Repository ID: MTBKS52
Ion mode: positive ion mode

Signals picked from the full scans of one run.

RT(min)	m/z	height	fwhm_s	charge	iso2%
17.22	587.485	4.1e1	6	-	-
17.22	710.596	3.9e1	7	-	-
17.22	559.451	2.8e1	6	-	-
17.23	664.617	8.0e1	6	-	-
17.23	593.535	6.9e1	7	-	-
17.23	631.549	5.7e1	8	-	-
17.23	563.486	5.2e1	7	-	-
17.23	443.299	4.8e1	12	-	-
17.23	718.651	4.6e1	3	-	-
17.23	573.470	3.4e1	8	-	-
17.23	496.462	3.0e1	5	-	-
17.23	506.434	2.9e1	5	-	-
17.23	518.421	2.7e1	7	-	-
17.23	663.402	2.2e1	4	-	-
17.23	870.682	1.9e1	5	-	-
17.23	633.546	6.6e1	5	-	-
17.23	603.509	5.4e1	5	-	-
17.23	469.895	4.6e1	3	-	-
17.23	760.685	3.5e1	5	-	-
17.23	215.119	3.3e1	16	-	-
17.23	766.659	1.8e1	4	-	-
17.24	538.496	7.5e1	11	-	-
17.24	609.556	6.9e1	16	-	-
17.24	642.534	5.9e1	5	-	-
17.24	686.460	5.6e1	7	-	-
17.24	545.432	3.2e1	6	-	-
17.24	768.670	1.9e1	4	-	-
17.25	624.594	8.1e1	12	-	-
17.25	630.541	7.3e1	9	-	-
17.25	581.527	6.3e1	7	-	-
17.25	588.504	6.2e1	6	-	-
17.25	430.882	5.7e1	4	-	-
17.25	679.611	5.3e1	5	-	-
17.25	534.458	4.9e1	8	-	-
17.25	560.477	4.9e1	4	-	-
17.25	129.988	4.6e1	14	-	-
17.25	420.296	3.3e1	4	-	-
17.25	525.485	2.8e1	4	-	-
17.25	414.248	1.6e1	4	-	-
17.26	598.587	4.5e1	3	-	-
17.26	657.551	4.3e1	7	-	-
17.26	732.634	4.1e1	3	-	-
17.26	508.450	4.1e1	7	-	-
17.26	556.536	3.5e1	3	-	-
17.26	634.835	2.0e1	5	-	-
17.27	610.568	8.3e1	5	-	-
17.27	574.485	6.5e1	10	-	-
17.27	694.608	5.8e1	5	-	-
17.27	615.506	5.3e1	10	-	-
17.27	273.158	4.7e1	4	-	-
17.27	547.459	3.8e1	4	-	-
17.27	539.495	3.7e1	13	-	-
17.27	339.329	2.8e1	6	-	-
17.27	197.970	2.2e1	10	-	-
17.28	621.561	6.6e1	3	-	-
17.28	499.463	1.5e1	4	-	-
17.28	660.582	8.3e1	15	-	-
17.28	674.591	7.7e1	9	-	-
17.28	688.614	6.9e1	13	-	-
17.28	642.548	5.8e1	4	-	-
17.28	645.559	5.2e1	8	-	-
17.28	535.459	3.6e1	6	-	-
17.28	712.602	3.2e1	10	-	-
17.28	422.317	3.2e1	7	-	-
17.28	495.424	1.8e1	5	-	-
17.29	637.573	6.7e1	5	-	-
17.29	591.513	5.9e1	8	-	-
17.29	589.495	5.1e1	12	-	-
17.29	665.624	3.5e1	4	-	-
17.29	598.481	3.4e1	4	-	-
17.29	569.537	3.3e1	7	-	-
17.29	146.979	2.9e1	8	-	-
17.29	490.405	2.5e1	3	-	-
17.30	579.506	5.9e1	7	-	-
17.30	611.554	5.5e1	5	-	-
17.30	647.568	5.3e1	5	-	-
17.30	510.465	5.1e1	7	-	-
17.30	597.572	4.6e1	7	-	-
17.30	684.571	4.0e1	5	-	-
17.30	102.097	2.4e1	5	-	-
17.31	550.489	7.9e1	30	-	-
17.31	672.581	6.8e1	19	-	-
17.31	362.905	4.6e1	4	-	-
17.31	584.552	4.0e1	7	-	-
17.31	724.631	3.4e1	6	-	-
17.31	488.343	1.6e1	5	-	-
17.32	652.606	7.5e1	11	-	-
17.32	595.544	6.7e1	20	-	-
17.32	158.963	6.6e1	10	-	-
17.32	565.507	5.7e1	6	-	-
17.32	601.486	3.8e1	2	-	-
17.32	229.132	3.2e1	10	-	-
17.32	521.429	2.8e1	4	-	-
17.32	493.417	2.2e1	5	-	-
17.32	500.473	1.8e1	5	-	-
17.33	593.525	7.0e1	9	-	-
17.33	602.512	6.8e1	10	-	-
17.33	538.489	6.8e1	18	-	-
17.33	574.492	5.7e1	9	-	-
17.33	691.626	3.9e1	6	-	-
17.33	586.488	3.9e1	8	-	-
17.33	546.463	3.7e1	5	-	-
17.33	698.595	3.4e1	4	-	-
17.33	687.608	2.7e1	4	-	-
17.33	393.278	1.4e1	4	-	-
17.34	644.555	8.0e1	19	-	-
17.34	605.532	7.5e1	9	-	-
17.34	548.481	5.6e1	4	-	-
17.34	698.609	3.8e1	7	-	-
17.34	514.502	2.8e1	5	-	-
17.34	733.636	2.6e1	2	-	-
17.34	744.670	4.2e1	7	-	-
17.34	443.304	3.1e1	3	-	-
17.34	527.503	2.3e1	3	-	-
17.34	750.467	2.2e1	4	-	-
17.34	433.311	2.1e1	6	-	-
17.34	649.439	1.7e1	4	-	-
17.35	607.548	7.4e1	8	-	-
17.35	690.620	7.1e1	5	-	-
17.35	554.512	6.9e1	8	-	-
17.35	637.596	5.8e1	8	-	-
17.35	702.623	5.6e1	5	-	-
17.35	129.991	4.5e1	21	-	-
17.35	665.618	4.3e1	3	-	-
17.35	229.137	3.4e1	4	-	-
17.35	669.561	3.0e1	5	-	-
17.35	487.332	3.0e1	5	-	-
17.35	420.301	2.0e1	5	-	-
17.36	593.534	6.5e1	6	-	-
17.36	704.639	6.5e1	11	-	-
17.36	623.572	6.4e1	4	-	-
17.36	560.470	5.3e1	3	-	-
17.36	563.486	4.6e1	10	-	-
17.36	728.629	4.2e1	4	-	-
17.36	469.894	3.9e1	7	-	-
17.36	533.441	3.8e1	6	-	-
17.36	573.463	3.3e1	3	-	-
17.36	508.442	3.0e1	3	-	-
17.37	616.526	7.7e1	14	-	-
17.37	617.526	6.5e1	15	-	-
17.37	663.602	5.5e1	12	-	-
17.37	600.505	4.8e1	13	-	-
17.37	714.628	3.9e1	6	-	-
17.37	455.283	3.6e1	12	-	-
17.37	482.428	3.3e1	3	-	-
17.37	498.460	3.3e1	9	-	-
17.37	742.635	2.6e1	6	-	-
17.37	519.428	2.0e1	5	-	-
17.37	124.087	1.5e1	4	-	-
17.38	666.619	7.4e1	6	-	-
17.38	635.574	6.9e1	13	-	-
17.38	694.632	6.8e1	5	-	-
17.38	588.503	6.4e1	9	-	-
17.38	430.885	5.8e1	5	-	-
17.38	633.545	5.8e1	5	-	-
17.38	551.489	4.6e1	5	-	-
17.38	587.470	4.3e1	6	-	-
17.38	304.959	3.3e1	10	-	-
17.38	535.443	3.1e1	5	-	-
17.38	442.274	2.6e1	10	-	-
17.38	722.577	2.5e1	4	-	-
17.38	527.486	2.3e1	5	-	-
17.38	102.097	2.0e1	9	-	-
17.38	480.422	2.0e1	5	-	-
17.38	741.622	1.9e1	7	-	-
17.39	577.500	5.8e1	7	-	-
17.39	621.571	5.2e1	7	-	-
17.39	629.515	4.3e1	10	-	-
17.39	523.462	3.5e1	5	-	-
17.39	710.603	3.2e1	5	-	-
17.39	506.432	3.1e1	4	-	-
17.39	736.639	2.7e1	5	-	-
17.39	542.528	2.5e1	8	-	-
17.39	339.336	2.0e1	6	-	-
17.39	690.607	6.9e1	4	-	-
17.39	338.322	6.5e1	3	-	-
17.39	586.496	4.5e1	3	-	-
17.39	553.508	3.8e1	3	-	-
17.39	675.611	3.6e1	5	-	-
17.39	514.494	2.4e1	8	-	-
17.40	273.158	5.8e1	16	-	-
17.40	548.471	5.3e1	6	-	-
17.40	534.464	4.7e1	13	-	-
17.40	643.530	4.0e1	5	-	-
17.40	625.597	3.7e1	4	-	-
17.40	561.476	3.0e1	4	-	-
17.40	498.864	2.8e1	4	-	-
17.40	772.608	2.4e1	4	-	-
17.40	486.473	2.1e1	10	-	-
17.41	566.517	7.5e1	4	-	-
17.41	684.579	5.0e1	10	-	-
17.41	657.551	5.0e1	5	-	-
17.41	656.562	4.8e1	4	-	-
17.41	587.486	4.4e1	11	-	-
17.41	703.631	3.8e1	4	-	-
17.41	421.299	3.7e1	7	-	-
17.41	557.430	2.2e1	4	-	-
17.42	658.563	6.6e1	7	-	-
17.42	553.501	5.0e1	8	-	-
17.43	772.413	6.7e1	3	-	-
17.43	678.632	5.6e1	5	-	-
17.43	702.611	5.4e1	5	-	-
17.43	565.505	5.1e1	15	-	-
17.43	589.502	4.8e1	8	-	-
17.43	518.428	3.2e1	6	-	-
17.43	102.093	2.2e1	5	-	-
17.44	672.585	5.6e1	10	1	-
17.44	628.528	5.3e1	6	-	-
17.44	496.450	3.8e1	6	-	-
17.44	478.397	2.4e1	4	-	-
17.45	605.525	7.7e1	28	-	-
17.45	621.557	7.2e1	9	-	-
17.45	706.630	6.5e1	4	-	-
17.45	700.596	4.7e1	3	-	-
17.45	686.590	4.7e1	3	-	-
17.45	601.489	4.4e1	6	-	-
17.45	559.450	2.7e1	3	-	-
17.45	513.489	2.2e1	6	-	-
17.45	579.508	6.7e1	5	-	-
17.45	614.494	5.4e1	3	-	-
17.45	654.540	4.8e1	7	-	-
17.45	546.452	3.9e1	8	-	-
17.45	572.474	3.6e1	7	-	-
17.45	326.862	2.3e1	5	-	-
17.45	619.394	1.5e1	6	-	-
17.46	526.493	5.2e1	5	-	-
17.46	1022.562	3.9e1	6	-	-
17.47	575.489	4.6e1	7	-	-
17.47	613.506	4.2e1	5	-	-
17.47	539.497	3.9e1	6	-	-
17.47	511.474	2.6e1	4	-	-
17.47	504.412	2.4e1	8	-	-
17.47	727.603	1.9e1	5	-	-
17.47	433.303	1.7e1	3	-	-
17.48	595.543	6.7e1	13	-	-
17.48	704.620	6.3e1	5	-	-
17.48	591.518	6.3e1	14	-	-
17.48	430.891	5.6e1	4	-	-
17.48	639.606	3.5e1	4	-	-
17.48	521.441	2.7e1	3	-	-
17.48	705.585	2.6e1	4	-	-
17.48	605.852	2.2e1	5	-	-
17.48	782.655	1.9e1	5	-	-
17.48	492.433	1.7e1	8	-	-
17.48	689.461	1.6e1	5	-	-
17.49	616.528	8.3e1	3	-	-
17.49	602.516	7.8e1	16	-	-
17.49	642.539	5.8e1	7	-	-
17.49	603.502	5.2e1	10	-	-
17.49	677.603	4.3e1	4	-	-
17.49	657.557	4.0e1	4	-	-
17.49	823.462	2.4e1	3	-	-
17.49	569.811	2.1e1	3	-	-
17.50	101.074	7.9e1	11	-	-
17.50	524.476	5.7e1	13	1	-
17.50	522.462	5.2e1	32	-	-
17.50	670.570	5.0e1	13	-	-
17.50	570.554	4.3e1	7	-	-
17.50	535.463	3.4e1	5	-	-
17.50	532.437	3.4e1	3	-	-
17.50	748.678	3.1e1	3	-	-
17.50	545.444	2.1e1	6	-	-
17.50	528.495	1.8e1	7	-	-
17.50	633.560	7.3e1	7	-	-
17.50	581.526	5.9e1	9	-	-
17.50	583.556	3.7e1	10	-	-
17.50	512.486	3.6e1	8	-	-
17.50	508.444	3.5e1	4	-	-
17.51	576.496	8.2e1	3	-	-
17.51	658.569	7.8e1	19	-	-
17.51	652.613	7.1e1	10	-	-
17.51	588.501	5.6e1	3	-	-
17.51	647.562	5.2e1	4	-	-
17.51	627.518	4.3e1	4	-	-
17.51	215.123	3.3e1	6	-	-
17.51	419.297	2.8e1	5	-	-
17.51	482.436	2.5e1	8	-	-
17.51	500.489	1.7e1	4	-	-
17.51	304.283	1.5e1	5	-	-
17.51	499.458	1.4e1	3	-	-
17.52	566.517	8.3e1	19	-	-
17.52	646.574	8.3e1	10	1	-
17.52	441.277	5.4e1	4	-	-
17.52	651.604	4.5e1	3	-	-
17.52	756.650	3.7e1	3	-	-
17.53	690.619	7.9e1	14	-	-
17.53	660.572	7.8e1	10	-	-
17.53	633.544	6.2e1	7	-	-
17.53	637.586	6.0e1	3	-	-
17.53	656.555	5.9e1	4	-	-
17.53	659.566	5.4e1	10	-	-
17.53	600.490	5.1e1	10	-	-
17.53	553.506	4.4e1	4	-	-
17.53	615.509	4.3e1	7	-	-
17.53	629.531	4.2e1	5	-	-
17.53	728.642	3.8e1	3	-	-
17.53	569.549	3.6e1	6	-	-
17.53	558.453	3.3e1	7	-	-
17.54	822.462	7.4e1	12	-	-
17.54	540.505	7.3e1	25	-	-
17.54	577.501	4.6e1	5	-	-
17.54	413.246	3.7e1	4	-	-
17.54	496.463	3.0e1	4	-	-
17.55	590.521	7.9e1	3	-	-
17.55	676.603	7.7e1	14	-	-
17.55	616.521	7.5e1	5	-	-
17.55	576.504	7.1e1	4	-	-
17.55	619.541	6.7e1	6	-	-
17.55	574.485	6.0e1	14	-	-
17.55	628.524	5.8e1	14	-	-
17.55	560.464	5.8e1	14	-	-
17.55	522.465	4.5e1	4	-	-
17.55	657.547	4.0e1	4	-	-
17.55	549.471	3.7e1	4	-	-
17.55	669.566	3.3e1	5	-	-
17.55	539.492	3.0e1	6	-	-
17.55	733.632	3.0e1	6	-	-
17.55	521.449	2.9e1	3	-	-
17.55	740.618	2.5e1	3	-	-
17.55	495.434	1.8e1	7	-	-
17.55	504.401	1.6e1	4	-	-
17.55	1222.629	1.5e1	7	-	-
17.56	536.473	6.8e1	12	-	-
17.56	678.621	6.6e1	7	-	-
17.56	674.602	6.3e1	7	-	-
17.56	649.578	6.1e1	6	-	-
17.56	338.319	4.4e1	7	-	-
17.56	653.517	3.7e1	7	-	-
17.56	304.960	3.2e1	9	-	-
17.56	229.133	3.1e1	8	-	-
17.56	511.461	2.8e1	4	-	-
17.56	688.605	7.3e1	11	-	-
17.56	526.499	5.6e1	7	-	-
17.56	654.577	5.0e1	5	-	-
17.56	563.491	4.8e1	9	-	-
17.56	575.475	4.6e1	7	-	-
17.56	645.558	3.9e1	4	-	-
17.56	639.599	3.0e1	3	-	-
17.56	542.518	2.8e1	9	-	-
17.57	564.509	7.4e1	6	-	-
17.57	554.523	6.2e1	11	-	-
17.57	621.566	5.1e1	7	-	-
17.57	671.549	3.4e1	5	-	-
17.57	599.462	2.8e1	3	-	-
17.57	695.560	2.1e1	4	-	-
17.57	443.299	1.6e1	5	-	-
17.57	761.623	1.4e1	5	-	-
17.58	629.514	5.5e1	8	-	-
17.58	696.606	4.7e1	4	-	-
17.58	182.187	4.3e1	6	-	-
17.58	535.458	3.1e1	6	-	-
17.58	521.440	2.9e1	6	-	-
17.59	632.546	7.1e1	3	-	-
17.59	630.535	5.9e1	4	-	-
17.59	601.492	3.9e1	5	-	-
17.59	726.609	3.4e1	5	-	-
17.59	598.576	2.6e1	5	-	-
17.60	593.530	4.8e1	2	-	-
17.60	551.481	4.2e1	3	-	-
17.60	215.116	3.2e1	8	-	-
17.60	537.474	3.1e1	8	-	-
17.60	611.471	2.8e1	4	-	-
17.60	531.420	2.3e1	5	-	-
17.61	588.503	5.5e1	12	-	-
17.61	553.505	4.2e1	4	-	-
17.61	530.789	2.5e1	6	-	-
17.61	102.131	4.9e1	22	-	-
17.61	129.990	4.6e1	13	-	-
17.61	743.641	2.1e1	6	-	-
17.61	1045.688	1.6e1	4	-	-
17.62	621.398	8.2e1	4	-	-
17.62	186.144	4.4e1	3	-	-
17.62	273.156	4.2e1	11	-	-
17.62	663.598	4.1e1	4	-	-
17.63	568.529	6.3e1	5	-	-
17.63	666.760	4.8e1	8	-	-
17.63	550.500	4.4e1	4	-	-
17.63	413.238	4.1e1	6	-	-
17.63	669.550	3.1e1	5	-	-
17.63	722.350	1.8e1	6	-	-
17.64	734.735	5.3e1	9	-	-
17.64	696.594	4.1e1	6	-	-
17.64	666.770	4.1e1	5	-	-
17.64	760.639	3.1e1	5	-	-
17.64	421.303	2.0e1	5	-	-
17.65	684.586	3.8e1	5	-	-
17.65	1278.605	2.9e1	4	-	-
17.65	573.477	2.7e1	8	-	-
17.65	545.432	2.7e1	4	-	-
17.66	617.523	4.8e1	5	-	-
17.66	1142.625	3.8e1	4	-	-
17.66	697.585	3.0e1	3	-	-
17.66	512.485	2.6e1	4	-	-
17.66	567.837	1.6e1	6	-	-
17.67	578.510	6.9e1	6	-	-
17.67	1013.731	3.7e1	4	-	-
17.67	551.491	3.6e1	5	-	-
17.67	722.687	2.6e1	3	-	-
17.67	1043.692	2.2e1	6	-	-
17.67	102.096	1.7e1	10	-	-
